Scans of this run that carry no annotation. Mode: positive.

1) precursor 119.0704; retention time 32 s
<mz_array>118.0870 118.9437 118.9673 119.0317 119.0497 119.0901</mz_array>
<intensity_array>100 12 5 4 6 9</intensity_array>

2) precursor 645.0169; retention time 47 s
<mz_array>186.9915 241.1302 270.0136 274.1336 274.9645 278.0889 281.0804 282.9443 287.0645 324.0038 344.8741 364.8347 366.1120 389.1516 431.1811 467.1183 473.9412 494.9593 523.3399 524.8542 581.2985 612.1307 619.0752 625.6298 633.1821 640.2239 643.2499 645.0162</mz_array>
<intensity_array>23 21 17 21 18 22 25 21 27 20 21 18 32 20 21 55 24 24 20 17 29 20 16 28 22 18 100 98</intensity_array>

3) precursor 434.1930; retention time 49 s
<mz_array>81.0336 96.0638 102.1112 116.0677 125.0225 127.0836 159.0563 169.0950 192.9154 201.0686 235.2442 239.1853 240.1708 241.0661 265.9760 266.7219 268.1812 279.1345 301.1635 317.0201 317.8275 324.1609 361.9199 379.9329 392.1740 416.1868 417.1536 434.1890</mz_array>
<intensity_array>3 5 5 4 3 4 8 6 4 6 4 8 6 4 4 5 4 4 4 4 4 4 4 6 5 8 5 100</intensity_array>

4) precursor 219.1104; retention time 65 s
<mz_array>90.0539 124.0745 140.0732 149.0147 158.1025 171.9808 173.0416 173.9511 175.1465 188.0804 193.0652 217.1064</mz_array>
<intensity_array>41 16 20 13 17 19 33 26 20 14 25 100</intensity_array>

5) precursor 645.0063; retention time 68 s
<mz_array>213.1003 231.7873 275.9933 316.0439 326.9164 331.1090 344.1264 354.1517 381.8559 382.7456 456.9912 480.9820 491.5898 515.2347 520.0229 524.0342 525.3851 575.8842 598.2524 643.2374 645.0084</mz_array>
<intensity_array>39 35 41 37 59 45 41 45 82 35 37 53 59 49 39 33 71 63 53 100 57</intensity_array>

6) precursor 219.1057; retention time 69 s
<mz_array>114.9718 124.9884 130.9978 168.9221 186.8940 193.0618 194.9374 197.0138 217.0795 217.1042</mz_array>
<intensity_array>9 6 12 8 15 8 8 10 14 100</intensity_array>

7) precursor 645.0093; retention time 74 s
<mz_array>169.0076 169.0512 211.0927 240.9610 246.1437 266.0437 350.9504 370.2991 463.1803 466.0319 480.0856 496.9270 551.4737 581.8672 587.2810 599.8309 615.8646 635.4800 635.5757 641.2115 643.2584</mz_array>
<intensity_array>34 32 29 21 29 29 34 27 24 28 22 22 48 26 23 22 20 21 27 41 100</intensity_array>

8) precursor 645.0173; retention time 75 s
<mz_array>145.0977 235.9940 245.1064 258.1298 266.9459 279.0849 341.0308 438.8432 452.0274 452.7992 454.9513 505.0474 516.9984 534.7253 537.9741 602.9285 608.6979 643.2289 645.0106</mz_array>
<intensity_array>26 25 19 25 16 37 27 23 20 20 19 28 19 19 25 21 23 16 100</intensity_array>

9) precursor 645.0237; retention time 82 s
<mz_array>204.0667 347.1525 350.1717 373.7798 377.3172 397.1730 423.1578 442.9485 462.0259 478.0334 487.2252 491.2673 503.8730 503.9811 507.7133 547.0908 572.0978 596.9727 610.9584 643.2565</mz_array>
<intensity_array>72 50 48 57 100 83 44 48 46 41 74 37 61 72 59 52 37 41 46 39</intensity_array>

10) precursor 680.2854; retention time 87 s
<mz_array>187.1096 200.1297 215.1240 268.9757 285.0296 292.1965 293.2081 345.1292 421.2353 426.0979 438.2614 438.4695 439.2602 440.2615 451.9054 501.1296 529.2357 547.0685 553.9979 555.9370 582.3068 583.0838 589.8395 600.3167 601.3139 626.2944 632.1169 636.8356</mz_array>
<intensity_array>10 8 5 7 6 5 6 8 6 5 100 5 6 14 7 6 7 7 8 8 6 5 6 36 20 9 6 11</intensity_array>

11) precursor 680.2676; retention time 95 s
<mz_array>147.0441 148.0401 176.1081 182.1129 204.1077 205.1092 221.1306 275.1780 282.7977 290.9316 292.1999 410.8823 429.2945 438.2598 438.3112 439.2683 441.2635 476.0110 494.7635 529.2514 556.7975 600.3154 601.3237 602.3123 622.0325 622.9536 623.0215 680.2766</mz_array>
<intensity_array>14 9 8 7 12 6 9 10 7 6 23 7 11 100 15 17 6 6 12 6 7 36 6 10 7 6 8 16</intensity_array>

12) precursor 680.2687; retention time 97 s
<mz_array>100.0719 109.9339 147.0449 155.1214 171.1524 176.1075 204.0977 205.1156 275.1386 290.1235 292.2049 393.1773 438.2603 439.2656 440.2675 452.9379 522.4510 555.1939 555.3779 585.2903 586.6251 600.3146 601.1547 601.3129 620.3745 621.9912 622.0246 680.2633</mz_array>
<intensity_array>5 9 6 9 10 6 6 8 5 7 34 5 100 38 8 5 6 7 5 5 9 53 6 19 7 6 11 20</intensity_array>

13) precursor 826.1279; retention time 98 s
<mz_array>130.0662 188.0704 205.0913 232.9301 254.9319 412.0719 413.9729 456.6927 477.9634 489.9147 507.1948 535.0208 538.0256 540.0049 563.0374 582.9438 588.0309 596.0210 607.8835 622.0357 622.5233 623.0333 624.0368 631.4440 641.9271 643.9929 722.9849 764.8179</mz_array>
<intensity_array>7 8 21 7 7 7 8 6 7 9 7 11 7 11 10 14 7 7 9 100 14 31 37 7 8 6 11 9</intensity_array>

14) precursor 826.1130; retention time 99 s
<mz_array>175.0389 185.9516 188.0685 189.0674 205.0901 232.9392 295.0652 415.9624 475.9879 491.5799 539.9940 550.8223 558.0259 562.9815 602.0070 621.9359 622.0270 623.0229 644.0030 655.9178 662.9850 680.0042 685.8881 703.0211 706.8684 708.6806 785.4213 821.3909</mz_array>
<intensity_array>8 7 26 6 28 6 6 7 10 7 10 7 11 8 7 7 100 14 9 9 9 9 7 8 7 9 9 11</intensity_array>

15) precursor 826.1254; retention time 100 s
<mz_array>144.0805 146.0584 147.0683 188.0754 204.9781 205.0953 268.9435 292.1852 312.9318 393.9724 416.9621 429.1127 435.9898 456.9394 516.0682 519.9797 528.1335 540.0055 557.9905 597.4628 621.5214 621.6458 622.0265 623.0358 623.5243 644.0421 683.4825 708.1810</mz_array>
<intensity_array>7 5 7 17 7 17 6 5 5 9 5 8 5 5 6 6 6 6 5 5 5 5 100 18 5 6 5 5</intensity_array>

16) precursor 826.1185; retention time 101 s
<mz_array>115.0544 188.0668 205.0424 205.0980 248.9814 265.9436 287.9462 320.2047 329.9554 335.9154 351.9158 420.0251 438.2673 454.9494 475.9990 514.5876 520.0020 540.0044 541.0284 561.9154 610.8966 620.4990 621.9634 622.0229 623.0433 624.0245 693.0621 810.0093</mz_array>
<intensity_array>5 15 4 26 5 7 5 5 5 4 6 5 5 4 7 5 5 6 5 5 5 4 5 100 14 6 6 6</intensity_array>

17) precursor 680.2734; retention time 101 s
<mz_array>95.1062 145.0500 147.0423 155.1167 176.1072 204.1021 218.1370 238.0791 275.1766 278.2661 292.2034 293.2041 294.2166 322.1060 367.1808 384.2383 403.2520 438.2578 439.2578 600.3142 601.3095 602.3205</mz_array>
<intensity_array>4 7 9 7 6 11 6 4 8 6 45 14 4 4 5 5 7 100 18 57 14 6</intensity_array>

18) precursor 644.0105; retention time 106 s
<mz_array>167.0520 188.0717 200.0518 217.1050 259.0250 265.9533 289.0168 310.9433 374.8660 383.0265 391.9448 417.0436 445.9626 471.0348 472.0919 503.0754 518.0035 534.9839 542.9917 567.2132 585.9761 601.2421 604.9778 625.1853 628.1853 636.0965 641.2751 644.0143</mz_array>
<intensity_array>7 9 6 12 9 8 8 11 7 7 9 7 7 9 7 8 9 8 9 8 11 6 8 6 8 6 7 100</intensity_array>

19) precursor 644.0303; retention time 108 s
<mz_array>159.0574 187.0286 270.9415 276.0239 302.9153 317.0150 324.0801 330.9440 414.3417 417.4586 446.0039 455.0921 478.0003 517.9930 525.9390 536.1291 564.2986 583.8222 589.8887 610.9717 640.9487 641.0093</mz_array>
<intensity_array>68 74 61 74 58 66 79 71 89 92 61 53 58 74 76 82 42 55 55 100 50 89</intensity_array>

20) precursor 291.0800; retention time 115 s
<mz_array>95.0514 105.0676 116.0738 120.0448 129.1070 133.0155 154.0557 172.0325 172.9839 174.0589 195.0551 203.0936 204.1333 208.1083 216.8893 231.0853 232.0934 234.1117 246.0552 247.0440 265.0959 271.1222 274.1381 280.9168 289.0885 289.1281 289.1656 291.0816</mz_array>
<intensity_array>5 5 7 6 6 9 5 7 5 5 5 5 6 7 5 26 8 6 6 6 8 5 5 7 100 14 4 77</intensity_array>

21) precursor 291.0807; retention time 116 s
<mz_array>139.0499 188.1121 212.0638 213.0536 231.0817 289.0226 289.0890 291.0832</mz_array>
<intensity_array>5 5 5 4 6 4 100 66</intensity_array>

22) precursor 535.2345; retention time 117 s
<mz_array>261.1306 262.1306 297.0914 298.0960</mz_array>
<intensity_array>16 6 100 20</intensity_array>

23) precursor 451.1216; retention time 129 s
<mz_array>89.0612 97.9956 133.0327 147.1114 175.0231 177.1101 244.2718 260.0622 260.0994 261.1123 265.1028 270.0967 285.0158 298.0312 304.0417 308.1011 347.1764 355.1019 363.0692 373.1625 383.0807 416.1491 417.3487 434.1862 435.0853 435.2172 448.2115 451.1211</mz_array>
<intensity_array>5 4 5 5 5 4 6 6 5 5 6 6 5 7 5 6 5 5 5 5 6 6 5 5 4 9 8 100</intensity_array>

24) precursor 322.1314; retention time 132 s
<mz_array>262.1349 320.1393</mz_array>
<intensity_array>11 100</intensity_array>

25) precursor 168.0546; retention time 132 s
<mz_array>84.9572 89.0583 100.9894 103.9562 109.0659 113.9495 124.0291 126.0415 133.0327 139.0498 139.9860 148.0575 155.0457 160.9903 162.0050 163.0280 168.0550</mz_array>
<intensity_array>5 3 4 4 5 3 3 14 5 12 3 7 8 3 3 4 100</intensity_array>

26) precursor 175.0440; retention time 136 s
<mz_array>87.0469 99.0778 113.0364 117.0341 126.0438 133.0348 146.0418 147.0409 151.0199 155.0480 175.0453</mz_array>
<intensity_array>7 7 14 5 6 6 45 6 5 29 100</intensity_array>

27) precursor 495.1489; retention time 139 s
<mz_array>121.0646 140.1450 168.1364 181.0808 184.9638 186.0843 195.0576 221.0480 227.1100 239.1004 261.1274 301.0912 306.1537 324.1343 327.1303 358.9624 363.0775 375.1951 376.2015 377.2199 391.1955 396.2162 463.1274 473.1320 474.0661 492.6696 493.2940 495.1470</mz_array>
<intensity_array>1 2 2 2 2 1 3 2 2 2 1 2 1 2 2 1 2 4 3 1 2 1 2 2 2 1 2 100</intensity_array>

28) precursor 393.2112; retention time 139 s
<mz_array>84.0781 88.8837 89.0609 131.0348 148.0668 153.0911 184.0992 187.0700 205.1450 206.1126 208.0800 231.0620 232.8340 260.1275 269.0468 269.1099 270.1187 280.0978 284.1011 288.0905 309.1307 315.1416 318.6634 326.1497 329.1678 360.1124 374.1658 393.2062</mz_array>
<intensity_array>11 15 10 8 9 8 10 6 8 8 7 6 6 9 13 9 6 10 8 6 6 12 10 7 7 8 11 100</intensity_array>

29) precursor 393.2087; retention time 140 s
<mz_array>129.0714 138.9849 160.0137 170.0664 177.0663 182.1177 183.1017 191.1212 197.0714 209.2359 224.0929 233.1341 245.1151 271.1066 278.9833 284.0569 306.1039 306.1326 332.0714 341.9584 347.1606 360.2384 373.1370 374.0236 374.1701 376.1137 391.1650 393.2094</mz_array>
<intensity_array>10 6 6 6 7 7 6 8 6 6 6 8 8 6 6 8 6 8 9 6 6 9 7 6 6 6 6 100</intensity_array>

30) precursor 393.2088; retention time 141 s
<mz_array>120.0838 121.0607 127.0750 133.0475 143.0835 150.0617 152.0657 155.0730 173.0827 186.0900 196.0861 215.1113 229.8928 235.0998 248.0914 260.0909 269.1694 306.1082 319.1156 324.0200 346.1726 347.1646 348.1811 355.0666 370.8675 391.1641 391.2100 393.2083</mz_array>
<intensity_array>7 4 4 5 5 8 7 5 5 5 6 6 5 6 6 5 8 5 7 5 5 8 6 7 6 8 7 100</intensity_array>

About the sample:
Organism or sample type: Homo sapiens
Mass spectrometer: maXis
Study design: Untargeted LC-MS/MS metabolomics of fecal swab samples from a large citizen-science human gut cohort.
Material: feces
Clinical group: unhealthy (not otherwise specified)
Extract: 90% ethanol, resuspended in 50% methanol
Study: AmericanGut3K dataset
